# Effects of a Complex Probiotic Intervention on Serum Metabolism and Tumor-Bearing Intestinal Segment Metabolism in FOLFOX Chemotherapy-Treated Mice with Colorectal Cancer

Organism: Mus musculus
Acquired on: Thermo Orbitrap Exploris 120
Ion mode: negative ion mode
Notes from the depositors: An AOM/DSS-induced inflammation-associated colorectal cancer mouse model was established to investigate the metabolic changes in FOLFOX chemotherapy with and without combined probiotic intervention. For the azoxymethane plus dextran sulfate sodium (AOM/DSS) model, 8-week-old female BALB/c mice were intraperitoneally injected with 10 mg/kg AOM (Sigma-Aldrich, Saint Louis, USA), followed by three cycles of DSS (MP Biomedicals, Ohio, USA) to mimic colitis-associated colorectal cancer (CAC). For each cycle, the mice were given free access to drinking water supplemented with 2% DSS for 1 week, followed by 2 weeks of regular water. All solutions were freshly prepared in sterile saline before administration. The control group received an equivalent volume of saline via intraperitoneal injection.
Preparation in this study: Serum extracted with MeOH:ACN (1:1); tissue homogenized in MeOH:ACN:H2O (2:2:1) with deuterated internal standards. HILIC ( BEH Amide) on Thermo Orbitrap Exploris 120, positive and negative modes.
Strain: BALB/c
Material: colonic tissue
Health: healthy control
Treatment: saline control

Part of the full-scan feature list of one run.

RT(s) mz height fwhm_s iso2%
64 720.553 4.0e5 7 -
64 844.560 2.7e5 7 48
64 794.542 2.7e5 8 -
64 816.528 2.1e5 8 -
64 166.860 1.9e5 3 -
64 749.530 1.8e5 7 -
64 126.987 1.7e5 8 -
64 168.857 1.7e5 3 -
64 878.646 1.7e5 5 -
64 772.527 1.6e5 14 -
65 110.898 2.3e6 13 -
65 367.044 2.1e6 5 -
65 112.896 3.8e5 10 -
65 146.866 2.6e5 7 -
65 144.869 2.3e5 5 -
65 692.521 2.2e5 7 -
65 303.082 1.6e5 8 -
65 748.583 1.5e5 7 -
65 155.865 1.9e5 20 -
65 465.098 1.5e5 5 -
66 110.024 4.0e5 10 -
66 152.035 3.2e5 11 -
66 523.106 2.6e5 4 -
66 328.077 2.6e5 6 -
66 97.965 1.6e5 7 -
67 200.056 1.3e6 10 -
67 981.342 3.7e5 15 -
67 1048.018 3.4e5 5 -
67 873.339 3.2e5 10 -
67 1055.008 2.6e5 4 -
67 462.987 2.6e5 5 70
67 498.323 2.4e5 5 -
67 872.009 2.4e5 15 -
67 835.007 2.4e5 7 -
67 659.995 2.1e5 6 -
67 731.998 1.7e5 3 -
67 925.676 1.7e5 13 -
67 1052.348 1.6e5 13 -
67 517.987 1.6e5 5 -
68 836.006 7.8e5 6 -
